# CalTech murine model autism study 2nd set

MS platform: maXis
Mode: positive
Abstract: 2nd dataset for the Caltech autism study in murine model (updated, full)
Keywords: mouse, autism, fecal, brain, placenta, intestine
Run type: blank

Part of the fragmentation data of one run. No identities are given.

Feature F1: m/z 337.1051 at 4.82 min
peaks = [(95.050, 110), (166.979, 83), (178.961, 67), (183.013, 67), (201.055, 106), (228.057, 90), (229.002, 126), (270.276, 94), (277.086, 98), (278.970, 67), (288.004, 102), (289.967, 106), (293.038, 67), (302.190, 94), (308.959, 67), (319.254, 75), (328.958, 94), (330.197, 83), (331.216, 94), (334.930, 63), (335.161, 47), (335.187, 98), (335.232, 87), (337.105, 999)]

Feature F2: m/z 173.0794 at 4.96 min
peaks = [(92.937, 55), (100.980, 62), (104.009, 114), (106.022, 62), (116.112, 123), (131.927, 169), (132.000, 55), (149.943, 217), (150.013, 506), (151.015, 71), (157.046, 104), (158.011, 104), (165.010, 68), (167.952, 58), (173.077, 999)]

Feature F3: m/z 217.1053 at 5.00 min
peaks = [(114.998, 96), (119.004, 128), (149.013, 123), (163.143, 155), (167.021, 110), (175.026, 78), (175.938, 96), (178.938, 141), (188.966, 91), (192.136, 87), (195.029, 50), (196.022, 105), (206.034, 155), (217.107, 999)]

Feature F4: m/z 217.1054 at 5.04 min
peaks = [(84.961, 107), (108.053, 79), (144.002, 72), (149.992, 117), (153.136, 38), (164.975, 65), (166.018, 90), (169.954, 72), (171.026, 62), (176.999, 72), (190.962, 65), (193.008, 183), (193.991, 45), (201.020, 83), (210.989, 148), (211.016, 190), (215.035, 103), (217.107, 999)]

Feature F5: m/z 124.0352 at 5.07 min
peaks = [(78.031, 203), (84.962, 229), (113.967, 186), (124.038, 999)]

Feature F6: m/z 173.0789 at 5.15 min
peaks = [(83.022, 101), (99.005, 79), (128.049, 51), (131.928, 48), (132.003, 39), (147.984, 62), (149.938, 51), (150.014, 504), (153.015, 53), (160.020, 90), (165.010, 56), (167.947, 115), (169.024, 110), (173.080, 999)]

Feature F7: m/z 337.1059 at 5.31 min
peaks = [(130.996, 90), (146.880, 102), (213.012, 102), (220.968, 171), (236.045, 110), (244.999, 126), (267.037, 86), (295.204, 106), (302.031, 90), (302.990, 147), (307.166, 139), (310.881, 77), (313.109, 126), (319.150, 110), (328.899, 86), (331.215, 171), (332.238, 69), (335.034, 94), (335.353, 69), (337.106, 999)]

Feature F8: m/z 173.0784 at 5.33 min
peaks = [(84.954, 49), (90.903, 75), (102.967, 75), (122.107, 72), (126.014, 64), (142.021, 128), (144.001, 113), (150.019, 705), (151.936, 87), (154.096, 94), (155.109, 72), (168.026, 83), (173.076, 999)]

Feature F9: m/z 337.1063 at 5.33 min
peaks = [(84.959, 88), (107.075, 78), (127.147, 104), (133.091, 85), (149.130, 78), (169.105, 62), (184.962, 78), (192.990, 95), (193.031, 75), (196.131, 78), (216.013, 144), (233.110, 69), (234.947, 39), (245.037, 69), (254.994, 78), (259.044, 59), (263.013, 134), (302.069, 62), (302.094, 62), (302.201, 46), (308.959, 82), (310.882, 82), (313.212, 124), (319.208, 82), (326.965, 75), (331.220, 75), (333.916, 118), (335.215, 144), (337.102, 999)]

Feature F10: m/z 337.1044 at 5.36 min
peaks = [(81.072, 75), (87.045, 53), (106.037, 116), (114.061, 128), (121.103, 116), (133.083, 98), (151.006, 98), (151.098, 68), (166.004, 79), (186.055, 45), (187.022, 83), (197.041, 131), (233.031, 94), (239.981, 116), (270.001, 120), (275.140, 68), (281.172, 68), (284.893, 53), (294.003, 71), (295.105, 86), (303.022, 83), (304.117, 94), (308.064, 56), (309.234, 90), (319.286, 64), (320.268, 105), (321.240, 71), (321.316, 68), (330.995, 83), (331.210, 45), (331.237, 71), (335.234, 135), (337.108, 999)]

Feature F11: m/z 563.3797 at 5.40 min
peaks = [(115.078, 511), (120.079, 465), (124.056, 465), (134.988, 581), (266.957, 418), (273.038, 721), (273.143, 442), (293.860, 511), (303.002, 674), (312.974, 535), (316.952, 604), (321.927, 511), (335.000, 511), (376.170, 488), (383.033, 604), (386.872, 604), (391.105, 627), (437.679, 999), (443.956, 442), (447.169, 558), (459.208, 558), (484.958, 790), (501.003, 418), (505.463, 790), (509.961, 744), (511.066, 488), (524.103, 721), (529.331, 604), (531.133, 627), (533.751, 697), (534.507, 535), (542.994, 813), (543.172, 418), (561.010, 465), (561.124, 581), (561.264, 581)]

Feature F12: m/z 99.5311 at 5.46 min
peaks = [(96.010, 999), (97.028, 773)]

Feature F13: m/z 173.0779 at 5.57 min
peaks = [(107.016, 102), (115.077, 106), (128.968, 154), (131.930, 70), (132.006, 102), (146.981, 77), (149.943, 88), (150.011, 768), (151.023, 91), (167.948, 99), (169.948, 70), (170.041, 132), (173.078, 999)]

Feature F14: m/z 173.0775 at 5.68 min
peaks = [(84.964, 111), (88.012, 101), (129.065, 86), (131.930, 115), (134.008, 108), (149.945, 104), (150.011, 61), (154.127, 97), (156.977, 108), (161.034, 108), (169.949, 158), (173.078, 999)]

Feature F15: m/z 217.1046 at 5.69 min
peaks = [(90.978, 72), (128.989, 64), (129.976, 83), (134.004, 106), (137.014, 87), (138.958, 106), (143.903, 45), (147.994, 57), (163.011, 117), (175.967, 102), (183.018, 208), (183.136, 129), (189.023, 72), (193.005, 193), (195.018, 166), (198.105, 125), (201.110, 91), (217.106, 999)]

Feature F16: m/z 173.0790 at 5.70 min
peaks = [(104.011, 76), (131.936, 115), (132.001, 103), (140.146, 55), (145.969, 53), (149.941, 156), (150.011, 324), (167.948, 44), (168.952, 117), (173.080, 999)]

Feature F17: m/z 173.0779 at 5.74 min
peaks = [(90.905, 90), (131.930, 68), (149.927, 71), (150.014, 298), (151.016, 42), (155.136, 76), (163.049, 66), (167.948, 51), (169.965, 46), (173.078, 999)]

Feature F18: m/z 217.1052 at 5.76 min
peaks = [(84.953, 97), (129.129, 77), (134.885, 77), (151.942, 106), (151.979, 53), (152.972, 116), (154.939, 77), (165.009, 154), (171.091, 140), (179.959, 169), (191.018, 72), (193.005, 97), (195.014, 111), (195.117, 154), (200.123, 150), (213.002, 159), (215.020, 111), (217.105, 999)]

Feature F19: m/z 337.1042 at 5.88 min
peaks = [(111.113, 73), (129.091, 64), (132.988, 73), (137.061, 73), (150.094, 61), (151.095, 41), (158.016, 41), (181.189, 107), (182.997, 70), (201.086, 73), (205.117, 78), (206.031, 70), (207.029, 46), (213.025, 96), (225.040, 93), (228.993, 84), (229.077, 70), (244.910, 67), (255.041, 38), (256.945, 70), (261.721, 87), (264.046, 55), (271.339, 61), (282.891, 73), (287.154, 78), (291.031, 81), (303.012, 35), (315.211, 67), (320.288, 110), (328.048, 87), (335.177, 61), (335.219, 160), (335.249, 70), (337.106, 999)]

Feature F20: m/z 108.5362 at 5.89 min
peaks = [(80.048, 244), (87.004, 999), (95.012, 319), (98.016, 255), (105.123, 202)]

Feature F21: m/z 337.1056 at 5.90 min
peaks = [(107.069, 61), (115.073, 99), (129.025, 92), (129.051, 88), (143.051, 126), (151.111, 76), (168.072, 84), (188.998, 80), (196.105, 88), (203.960, 84), (228.049, 95), (249.140, 65), (251.059, 76), (251.183, 53), (262.169, 69), (264.949, 126), (270.901, 57), (307.963, 72), (309.975, 69), (311.898, 99), (329.232, 76), (331.220, 65), (335.102, 50), (335.221, 137), (335.333, 80), (337.103, 999)]

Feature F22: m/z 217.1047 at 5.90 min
peaks = [(84.963, 58), (102.997, 72), (149.007, 89), (149.137, 79), (151.940, 58), (165.012, 92), (165.035, 86), (169.950, 62), (170.981, 65), (174.943, 65), (175.091, 120), (177.008, 137), (182.006, 86), (183.023, 68), (188.002, 44), (190.960, 75), (192.973, 75), (193.009, 86), (195.027, 133), (196.050, 82), (217.104, 999)]

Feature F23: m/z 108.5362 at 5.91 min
peaks = [(86.006, 680), (87.004, 999), (96.010, 595)]

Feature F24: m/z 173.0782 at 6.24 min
peaks = [(84.959, 75), (88.011, 63), (103.074, 138), (104.011, 82), (115.037, 82), (132.007, 112), (139.033, 130), (149.938, 239), (150.016, 496), (151.930, 89), (167.928, 71), (167.949, 93), (168.020, 123), (173.078, 999)]

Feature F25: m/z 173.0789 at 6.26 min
peaks = [(84.959, 102), (115.005, 94), (132.003, 102), (137.010, 109), (149.939, 102), (150.013, 679), (151.015, 116), (154.950, 94), (161.041, 54), (167.957, 243), (173.077, 999)]

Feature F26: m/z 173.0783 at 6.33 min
peaks = [(77.039, 89), (131.165, 89), (131.930, 127), (132.005, 86), (146.072, 101), (149.019, 73), (149.942, 260), (150.012, 206), (150.943, 54), (151.936, 67), (155.002, 57), (161.061, 130), (162.034, 79), (167.950, 89), (173.079, 999)]

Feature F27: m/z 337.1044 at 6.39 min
peaks = [(105.073, 55), (166.976, 21), (189.849, 34), (195.125, 31), (197.132, 40), (197.895, 29), (207.066, 40), (223.084, 43), (223.965, 52), (229.982, 46), (259.053, 38), (270.898, 36), (275.055, 38), (275.746, 40), (285.888, 34), (292.988, 34), (308.086, 41), (310.015, 76), (313.139, 33), (317.016, 24), (319.220, 45), (322.959, 34), (331.225, 38), (335.222, 206), (337.107, 999)]

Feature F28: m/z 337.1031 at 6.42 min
peaks = [(146.109, 54), (148.904, 68), (153.083, 83), (165.009, 66), (177.168, 49), (180.983, 71), (187.051, 61), (188.999, 66), (194.111, 73), (223.963, 102), (225.044, 54), (232.021, 63), (250.940, 54), (263.090, 49), (277.174, 46), (292.904, 34), (294.962, 46), (301.976, 63), (305.839, 54), (307.380, 32), (308.905, 80), (312.939, 39), (319.287, 117), (321.170, 58), (330.902, 71), (331.211, 61), (335.088, 85), (335.151, 58), (335.230, 29), (337.103, 999)]

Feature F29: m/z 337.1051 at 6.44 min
peaks = [(110.102, 74), (117.091, 42), (133.093, 56), (148.111, 51), (164.930, 51), (234.877, 35), (237.986, 70), (242.973, 30), (256.000, 72), (259.041, 42), (270.946, 60), (272.995, 63), (276.985, 46), (283.144, 60), (291.879, 39), (315.943, 26), (318.290, 63), (319.283, 37), (321.267, 44), (327.044, 26), (331.210, 44), (335.193, 51), (335.316, 46), (337.104, 999)]

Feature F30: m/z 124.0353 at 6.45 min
peaks = [(80.048, 464), (100.033, 857), (102.022, 999)]

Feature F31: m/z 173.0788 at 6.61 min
peaks = [(84.957, 61), (90.903, 74), (122.018, 43), (125.972, 55), (126.924, 55), (131.923, 64), (132.001, 58), (133.008, 58), (137.986, 67), (146.993, 40), (149.941, 80), (150.014, 331), (151.936, 98), (165.006, 104), (167.949, 80), (168.026, 64), (173.080, 999)]

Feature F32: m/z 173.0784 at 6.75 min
peaks = [(127.101, 57), (131.161, 72), (131.933, 52), (131.976, 70), (143.995, 80), (149.924, 52), (149.942, 47), (150.019, 238), (151.017, 54), (152.018, 52), (154.975, 67), (155.106, 67), (163.087, 60), (167.949, 44), (168.025, 72), (173.078, 999)]

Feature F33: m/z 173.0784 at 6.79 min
peaks = [(125.985, 62), (131.999, 208), (147.160, 109), (148.968, 99), (150.015, 194), (150.038, 166), (151.014, 76), (155.965, 99), (156.023, 95), (165.006, 99), (167.956, 133), (169.947, 104), (173.079, 999)]

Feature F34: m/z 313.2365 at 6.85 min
peaks = [(85.068, 83), (98.914, 75), (99.995, 136), (105.034, 88), (113.094, 101), (125.980, 88), (136.122, 79), (149.057, 101), (183.016, 57), (214.929, 70), (223.060, 197), (269.020, 101), (270.991, 162), (279.133, 96), (279.202, 110), (279.231, 110), (284.009, 153), (287.117, 83), (292.030, 105), (294.265, 79), (311.255, 171), (313.233, 999)]

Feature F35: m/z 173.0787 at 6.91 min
peaks = [(113.022, 124), (114.088, 127), (128.996, 109), (131.069, 84), (131.929, 156), (132.000, 138), (148.989, 116), (149.943, 73), (150.013, 516), (151.943, 142), (167.944, 120), (173.079, 999)]

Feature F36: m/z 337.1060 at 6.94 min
peaks = [(105.070, 122), (128.997, 81), (137.059, 118), (162.916, 104), (179.104, 72), (193.086, 104), (195.119, 136), (197.054, 113), (202.951, 81), (225.991, 99), (239.044, 99), (244.971, 90), (247.003, 81), (257.004, 108), (258.857, 118), (264.179, 136), (267.062, 145), (274.151, 77), (278.973, 127), (292.947, 90), (294.954, 95), (297.192, 59), (299.239, 68), (319.256, 90), (320.230, 86), (331.209, 54), (332.958, 86), (335.126, 77), (335.154, 108), (335.198, 258), (335.277, 167), (337.104, 999)]

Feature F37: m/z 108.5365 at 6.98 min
peaks = [(87.004, 999), (89.011, 168), (95.014, 191), (95.991, 174), (96.010, 323), (97.106, 168)]

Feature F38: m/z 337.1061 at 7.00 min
peaks = [(89.059, 34), (90.064, 83), (130.016, 67), (131.002, 62), (135.001, 42), (139.033, 60), (171.031, 143), (195.121, 78), (203.030, 75), (204.940, 86), (206.021, 42), (211.010, 49), (212.949, 57), (232.108, 44), (255.979, 65), (265.020, 42), (265.183, 67), (267.123, 60), (278.227, 70), (282.925, 70), (288.962, 62), (291.260, 57), (292.913, 60), (302.034, 62), (308.887, 31), (311.932, 47), (316.109, 39), (319.210, 39), (319.279, 106), (329.130, 88), (331.217, 145), (332.230, 49), (335.150, 49), (335.214, 57), (335.248, 52), (337.107, 999)]

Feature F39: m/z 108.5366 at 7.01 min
peaks = [(81.039, 338), (86.007, 380), (90.949, 310), (95.009, 577), (96.006, 999), (98.016, 478), (105.016, 253)]

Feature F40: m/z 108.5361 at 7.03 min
peaks = [(86.005, 105), (86.505, 72), (87.003, 171), (90.526, 77), (97.515, 275), (98.511, 999), (99.513, 105)]
